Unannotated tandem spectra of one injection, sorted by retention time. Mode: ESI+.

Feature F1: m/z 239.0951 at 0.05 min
229.0022[100]
225.0425[88]
73.0475[87]
91.0579[69]
227.0227[59]
122.0246[40]
57.0698[36]
121.0391[30]

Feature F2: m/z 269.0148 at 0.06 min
266.9993[100]
91.0579[61]
254.9614[43]
73.0471[30]
220.7819[28]
230.9997[21]
93.0543[18]
240.9451[13]
75.0443[13]
252.9453[10]
136.0316[10]
84.0668[9]
266.9737[9]
181.8460[8]

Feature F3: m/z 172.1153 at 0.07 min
172.1153[100]
91.0579[42]
73.0475[24]
89.0714[4]
114.0743[2]
72.0451[2]
113.0654[1]
97.1053[1]
168.0509[1]

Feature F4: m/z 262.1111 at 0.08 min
239.0951[100]
91.0579[69]
73.0475[42]
221.0836[11]
239.0672[4]
244.1006[2]

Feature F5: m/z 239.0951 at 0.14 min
91.0580[100]
229.0009[68]
73.0476[56]
224.2367[53]
225.0440[48]
227.0229[43]
211.2675[33]
60.9671[32]
61.0306[29]

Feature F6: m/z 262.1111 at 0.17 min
239.0952[100]
91.0579[61]
73.0475[40]
221.0849[9]
114.0731[3]
168.9771[2]

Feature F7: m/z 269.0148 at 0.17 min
266.9982[100]
254.9622[61]
91.0579[52]
73.0475[47]
230.9978[21]
253.9527[17]
93.0544[15]
228.9992[13]
75.0440[13]
250.9679[13]
69.8834[11]
56.9703[11]
242.9425[10]
137.9945[9]
101.8551[9]

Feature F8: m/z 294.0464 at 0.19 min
269.0142[100]
285.0102[41]
271.0305[28]
218.9504[22]
294.0453[17]
239.0945[14]
268.9822[12]
218.9763[11]
91.0581[8]
270.9942[7]
61.0542[7]
200.9597[6]
63.0688[6]

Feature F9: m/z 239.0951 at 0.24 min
91.0579[100]
229.0013[99]
227.0208[87]
73.0474[83]
211.0271[77]
225.0434[76]
214.9850[49]
104.8660[38]
154.0363[35]
163.8595[34]

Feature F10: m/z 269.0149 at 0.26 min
266.9976[100]
91.0579[62]
254.9588[57]
73.0472[45]
93.0545[24]
231.0006[19]
75.0442[14]
228.9994[12]

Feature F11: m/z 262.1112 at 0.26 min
239.0952[100]
91.0580[65]
73.0475[39]
221.0850[11]
239.0673[3]
114.0735[2]
222.1680[2]
124.9470[2]
71.9073[2]
223.2817[2]

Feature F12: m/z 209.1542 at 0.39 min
209.1527[100]
81.0705[87]
93.0705[84]
149.1329[81]
107.0860[81]
95.0862[80]
121.1013[74]
97.0655[55]
163.1118[54]
67.0551[52]
125.0598[51]
145.1013[47]
111.0444[46]
133.1014[46]
191.1075[45]
149.0957[44]
83.0860[40]
135.0805[40]

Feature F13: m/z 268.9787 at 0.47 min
268.9784[100]
95.0861[4]
81.0705[3]
121.1012[3]
224.2548[2]
266.9974[2]
69.0706[2]
71.0862[2]
251.2008[2]
111.0804[2]
85.0651[2]
107.0858[2]
109.1011[2]
57.0344[2]
205.2282[2]
119.0858[2]
254.9639[2]
232.9862[2]

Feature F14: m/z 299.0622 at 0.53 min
299.0620[100]
283.0313[20]
285.0294[8]
281.0512[7]
224.2208[6]

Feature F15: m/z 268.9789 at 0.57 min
268.9785[100]
251.2014[6]
81.0706[5]
69.0705[5]
93.0704[4]
121.1013[4]
95.0860[4]
67.0550[3]
84.9606[3]
57.0707[3]
246.0298[3]
119.0859[3]
71.0496[3]
207.0215[3]
251.1349[3]
196.1143[3]
113.0956[2]
127.1123[2]

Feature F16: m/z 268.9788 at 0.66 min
268.9786[100]
251.2010[4]
266.9977[4]
95.0860[3]
71.0862[2]
71.0499[2]
93.0702[2]
57.0708[2]
69.0704[2]
81.0707[2]

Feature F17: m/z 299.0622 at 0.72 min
299.0618[100]
283.0311[18]
266.9982[9]
285.0290[8]
281.0493[6]
57.0703[4]

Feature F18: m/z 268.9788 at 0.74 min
268.9784[100]
266.9997[4]
69.0707[3]
81.0705[3]
149.1326[2]
121.1017[2]
70.9675[2]
261.9255[2]
171.9908[2]
150.9838[2]
54.9094[2]

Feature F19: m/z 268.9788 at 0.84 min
268.9788[100]
62.9824[5]
266.9976[3]
224.2794[3]
57.0705[2]
215.1807[2]
124.0387[2]

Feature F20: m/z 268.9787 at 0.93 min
268.9785[100]
95.0858[2]
254.9637[2]
224.2672[2]
81.0705[2]
129.0147[2]
178.9641[2]
57.0705[2]
53.0546[2]

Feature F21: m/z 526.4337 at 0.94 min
453.3438[100]
100.1126[39]
435.3341[38]
209.1657[35]
210.1494[34]
336.2284[13]
226.1911[13]
182.1542[9]
326.2791[7]
228.1578[6]
224.2691[4]
121.1131[4]
97.1237[4]
121.8711[4]
93.9374[4]

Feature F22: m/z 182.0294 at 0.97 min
159.0132[100]
130.9821[20]
116.9665[17]
144.9977[16]
136.0755[12]
156.9977[8]
176.9755[7]
144.0017[7]
80.9459[6]
112.9670[4]
123.0445[4]
158.9741[3]
165.0551[3]
175.0069[3]
81.9637[3]
168.0142[3]
182.0288[3]
96.9724[2]

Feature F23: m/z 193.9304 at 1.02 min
188.9248[100]
193.9303[48]
135.0442[47]
170.9146[32]
121.9578[24]
113.9641[18]
58.0659[16]
131.9746[12]
176.1071[11]
141.9711[11]
72.9381[10]
148.1121[7]
139.9689[7]
176.0714[7]
80.9323[7]
170.9732[6]
149.0603[6]
58.9611[6]

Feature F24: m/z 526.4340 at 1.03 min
453.3437[100]
100.1127[39]
435.3329[34]
209.1648[32]
210.1487[31]
226.1915[12]
182.1535[10]
336.2293[9]
326.2797[6]
128.0709[5]
228.1599[5]
222.1064[4]
452.7809[3]
83.0861[3]
98.9673[3]

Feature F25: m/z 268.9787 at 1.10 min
268.9785[100]
266.9989[3]
69.0701[3]
122.5917[2]
121.7701[2]

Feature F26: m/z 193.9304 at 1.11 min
188.9247[100]
193.9305[42]
170.9145[31]
135.0445[26]
113.9642[24]
131.9745[19]
121.9582[15]
58.0660[9]
170.9735[8]
176.1067[8]
128.9865[8]
141.9706[7]
149.0601[6]
139.9698[6]
169.0188[5]
80.8706[5]
82.9342[4]
188.9864[4]

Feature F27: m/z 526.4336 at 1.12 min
453.3436[100]
435.3328[38]
100.1124[37]
210.1492[31]
209.1655[30]
226.1908[13]
336.2268[12]
182.1542[10]
326.2816[7]
223.8305[4]
126.0063[4]
74.0967[3]
109.0237[3]
155.1778[3]
92.9939[3]

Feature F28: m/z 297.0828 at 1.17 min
283.0304[100]
267.0004[37]
91.0581[19]
281.0522[18]
73.0475[16]
225.0438[12]
224.2825[9]
265.0229[9]
55.0548[9]
229.2511[8]
69.0707[7]

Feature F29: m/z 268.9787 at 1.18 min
268.9785[100]
55.0548[2]
69.0703[2]
86.9732[2]
95.0859[2]

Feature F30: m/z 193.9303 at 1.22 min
188.9248[100]
135.0443[42]
193.9301[41]
170.9144[33]
131.9744[18]
113.9640[14]
121.9580[13]
58.0659[11]
72.9378[8]
176.1077[7]
141.9704[7]
139.9684[6]
90.9481[6]
170.9737[6]
139.9824[5]
72.0092[4]

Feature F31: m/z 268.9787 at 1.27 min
268.9786[100]
81.0703[3]
109.1023[2]
69.0707[2]
130.9386[2]
245.9821[2]

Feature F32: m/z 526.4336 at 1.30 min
453.3435[100]
435.3322[32]
100.1125[32]
209.1651[28]
210.1490[28]
226.1914[8]
336.2280[7]
182.1538[6]
326.2796[5]
453.2716[5]
228.1571[4]
303.3229[4]
83.0859[4]
128.0720[3]
427.9636[3]
133.0070[3]

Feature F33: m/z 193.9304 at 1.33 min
188.9246[100]
193.9303[47]
135.0447[41]
170.9141[32]
113.9645[22]
131.9744[19]
121.9578[14]
58.0659[14]
72.9379[12]
170.9734[8]
170.9975[7]
116.9665[7]
176.1079[6]
139.9826[5]
149.0600[5]
142.9790[5]
56.0020[4]
115.0541[4]

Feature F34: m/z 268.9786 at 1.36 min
268.9784[100]
266.9980[3]
95.0864[2]
57.0703[2]
69.0703[2]
234.1513[2]
214.9786[2]
52.9560[2]

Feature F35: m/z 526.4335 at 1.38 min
453.3437[100]
100.1126[39]
435.3331[38]
210.1489[35]
209.1649[35]
226.1914[12]
336.2269[10]
182.1540[9]
326.2800[8]
128.0705[4]
140.0713[3]
227.1780[3]
249.8935[3]
139.0865[3]
55.9267[3]
83.0862[3]

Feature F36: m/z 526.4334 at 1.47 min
453.3435[100]
435.3332[43]
100.1125[39]
210.1485[36]
209.1646[34]
226.1921[13]
182.1547[9]
336.2268[9]
326.2802[8]
223.8329[6]
139.0863[5]
453.2721[5]
129.9691[3]
509.1674[3]
89.0908[3]

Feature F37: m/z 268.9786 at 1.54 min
268.9784[100]
221.1586[5]
266.9991[3]
135.1159[2]

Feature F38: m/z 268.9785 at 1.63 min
268.9784[100]
221.1710[4]
266.9991[3]
94.9228[2]
95.0860[2]
221.1503[2]
83.0855[2]
154.8189[2]
76.9287[2]

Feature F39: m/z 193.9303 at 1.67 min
188.9246[100]
193.9302[44]
135.0442[42]
170.9145[29]
113.9638[20]
131.9741[15]
170.9971[13]
121.9579[11]
58.0660[8]
141.9700[8]
170.9731[8]
142.9785[6]
72.9376[6]
117.0547[5]

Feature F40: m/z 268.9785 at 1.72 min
268.9784[100]
266.9995[3]
81.0706[2]
135.0460[2]

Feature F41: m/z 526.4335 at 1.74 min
453.3438[100]
100.1126[42]
209.1654[35]
210.1493[33]
435.3333[32]
336.2286[14]
226.1918[9]
326.2801[7]
182.1544[7]
228.1591[5]
449.9627[4]
224.2516[4]
83.0862[4]
118.8406[4]
131.0818[3]

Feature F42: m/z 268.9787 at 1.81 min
268.9787[100]
253.9559[3]
266.9991[2]
267.3040[2]
156.0107[2]
104.9052[2]

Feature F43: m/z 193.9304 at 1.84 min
188.9249[100]
193.9303[38]
135.0445[37]
170.9143[29]
113.9642[19]
121.9586[15]
170.9740[14]
170.9977[11]
141.9709[11]
131.9745[10]
72.9377[8]
58.0660[7]
116.9667[5]

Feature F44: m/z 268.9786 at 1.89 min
268.9785[100]
267.0006[2]
121.8510[2]
95.0866[2]

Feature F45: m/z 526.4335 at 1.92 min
453.3445[100]
435.3324[38]
100.1127[37]
209.1650[34]
210.1489[31]
182.1548[11]
226.1914[10]
336.2286[10]
326.2764[6]
223.8410[6]
139.0869[5]
310.2198[4]
453.2724[4]
98.0971[4]
57.0760[3]
59.8965[3]

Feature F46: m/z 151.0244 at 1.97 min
151.0240[100]
95.0859[78]
128.0193[72]
123.0805[60]
105.0700[43]
81.0704[40]
146.0295[38]
106.9668[37]
109.0650[31]
118.0355[27]
105.9633[25]
105.0033[25]
109.1018[24]
133.0076[24]
95.0497[24]
67.0546[23]
93.0701[22]
128.0306[20]

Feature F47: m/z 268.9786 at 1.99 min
268.9785[100]
224.2840[3]
267.0013[2]
222.2470[2]
57.0704[2]
101.8915[2]

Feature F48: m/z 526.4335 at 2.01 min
453.3438[100]
435.3335[39]
100.1126[38]
209.1653[34]
210.1499[27]
226.1911[10]
336.2280[10]
326.2782[9]
182.1533[8]
303.3232[7]
111.0012[5]
66.0811[5]
69.0017[4]

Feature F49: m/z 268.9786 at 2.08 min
268.9785[100]
266.9987[4]
142.1218[2]
71.9027[2]

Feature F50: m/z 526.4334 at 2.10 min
453.3437[100]
100.1129[33]
210.1489[33]
435.3301[30]
209.1647[30]
336.2282[11]
226.1913[8]
182.1539[6]
303.3215[6]
324.3614[5]
74.0967[5]
244.2688[4]
98.9387[4]

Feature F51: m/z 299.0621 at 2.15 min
299.0614[100]
283.0274[24]
285.0277[10]
232.8009[5]

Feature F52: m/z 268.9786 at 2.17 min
268.9786[100]
266.9987[2]
254.9636[2]
103.1097[2]
237.2506[2]
58.9755[2]

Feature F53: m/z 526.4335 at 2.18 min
453.3442[100]
435.3316[38]
209.1654[34]
100.1127[33]
210.1493[31]
226.1924[13]
182.1539[9]
336.2282[8]
326.2786[7]
128.0703[6]
256.2117[5]
303.3292[5]
78.0167[4]
154.0197[4]

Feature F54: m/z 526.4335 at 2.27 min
453.3437[100]
435.3336[41]
100.1127[35]
209.1646[28]
210.1496[26]
226.1914[14]
336.2299[12]
326.2819[7]
503.0894[7]
54.0334[6]
207.1067[5]

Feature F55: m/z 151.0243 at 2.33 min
151.0243[100]
95.0860[79]
128.0199[69]
123.0807[60]
81.0703[48]
109.1016[44]
105.0707[42]
67.0549[41]
97.0080[37]
106.9671[36]
109.0650[34]
131.9531[25]
91.9039[24]
107.0854[22]
146.0302[22]

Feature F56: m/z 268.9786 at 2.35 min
268.9786[100]
135.0452[3]
266.9983[2]
95.0862[2]
79.0927[2]
254.9646[2]
152.8244[2]
200.8865[2]

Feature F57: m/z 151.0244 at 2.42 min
151.0242[100]
95.0860[68]
128.0194[61]
123.0806[58]
81.0705[48]
109.1013[41]
109.0655[37]
100.0249[35]
67.0551[35]
105.0704[35]
131.9542[32]
146.0293[30]
95.0499[27]
73.0476[27]
133.0075[27]
97.0081[25]
105.9636[24]
117.9669[23]

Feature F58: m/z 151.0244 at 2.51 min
151.0245[100]
95.0859[88]
81.0705[76]
128.0193[69]
123.0805[61]
106.9665[54]
109.0652[50]
105.0702[45]
131.9539[43]
109.1018[37]
67.0551[37]
100.0247[36]
118.0352[34]
133.0085[33]
97.0078[27]
133.0641[26]
79.0545[25]

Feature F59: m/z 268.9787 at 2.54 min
268.9786[100]
254.9633[4]
52.0007[2]

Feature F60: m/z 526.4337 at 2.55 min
453.3434[100]
435.3338[38]
100.1129[32]
210.1497[29]
209.1650[29]
336.2293[11]
226.1912[9]
303.3192[8]
139.0878[6]
70.0947[6]

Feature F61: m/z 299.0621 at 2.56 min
299.0619[100]
283.0303[22]
285.0285[13]
221.1614[13]
281.0522[10]
225.9280[5]
73.0474[5]
244.7654[4]

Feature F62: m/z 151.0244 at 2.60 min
151.0248[100]
95.0862[60]
109.0653[53]
123.0804[51]
106.9667[45]
81.0705[44]
128.0197[40]
109.1014[40]
133.0655[39]
97.0081[39]
118.0358[39]
91.9041[35]
67.0551[34]
100.0253[33]
105.0034[31]
133.1023[30]
78.9975[25]
113.9956[25]

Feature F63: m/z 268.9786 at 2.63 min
268.9785[100]
224.2842[3]
139.8291[2]
266.9994[2]
67.0552[2]
109.1010[2]

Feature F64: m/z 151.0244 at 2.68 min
151.0243[100]
95.0859[93]
81.0704[82]
128.0193[80]
123.0806[78]
106.9667[73]
105.0702[70]
109.0653[66]
105.9632[55]
100.0248[49]
109.1014[47]
95.0497[44]
67.0549[42]
123.9641[38]
91.9035[36]
105.0038[35]
81.0340[35]
123.1171[35]

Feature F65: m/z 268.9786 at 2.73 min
268.9786[100]
266.9993[3]
198.1437[2]
69.0701[2]
57.0705[2]
66.9281[2]

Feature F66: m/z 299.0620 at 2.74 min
299.0616[100]
283.0309[24]
285.0282[18]
219.8192[12]
266.9996[7]
164.1554[6]

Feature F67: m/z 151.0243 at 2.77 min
151.0241[100]
95.0859[91]
123.0807[70]
128.0192[70]
109.0650[59]
105.0704[56]
81.0705[51]
109.1019[47]
106.9663[44]
107.0858[42]
146.0301[42]
93.0370[30]
55.9351[29]
67.9899[26]
93.0545[26]

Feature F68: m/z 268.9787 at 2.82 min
268.9785[100]
266.9989[4]
224.2856[3]
247.9949[2]
211.1170[2]
57.0709[2]
95.0856[2]
69.0708[2]

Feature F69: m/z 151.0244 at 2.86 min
151.0247[100]
123.0805[67]
95.0860[52]
81.0707[49]
109.0650[48]
109.1016[42]
128.0201[42]
105.0704[33]
106.9670[32]
100.0250[31]
146.0307[30]
70.0660[26]
95.0500[26]
56.9656[24]
107.0853[23]
117.9667[22]
50.9784[21]
85.0373[20]

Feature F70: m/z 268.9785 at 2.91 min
268.9785[100]
224.2818[2]
56.9826[2]
81.0700[2]

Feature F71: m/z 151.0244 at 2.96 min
151.0245[100]
95.0859[56]
109.0650[46]
128.0192[35]
106.9670[33]
123.0805[33]
81.0700[32]
100.0243[31]
105.9633[30]
105.0700[29]
109.1018[28]
67.0548[27]
131.9529[25]
105.0033[24]
93.0702[24]
118.0343[21]
97.0080[20]
146.0293[20]

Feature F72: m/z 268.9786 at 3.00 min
268.9783[100]
224.2786[4]
266.9976[3]
249.9203[2]
244.2686[2]

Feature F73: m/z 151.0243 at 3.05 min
151.0243[100]
95.0858[42]
106.9669[35]
105.0703[35]
128.0195[30]
109.0653[27]
123.0804[24]
100.0248[23]
81.0703[21]
67.0549[20]
109.1018[19]
131.9530[16]
91.0545[15]
78.0749[13]
96.0446[13]
118.0351[13]

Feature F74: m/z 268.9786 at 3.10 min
268.9785[100]
266.9981[3]
254.9621[2]
168.0225[2]
90.0817[2]
77.9662[2]
178.0708[2]
140.0530[2]
60.0222[2]

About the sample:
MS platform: Q Exactive HF
Method: native setup
Run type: pooled QC
Study: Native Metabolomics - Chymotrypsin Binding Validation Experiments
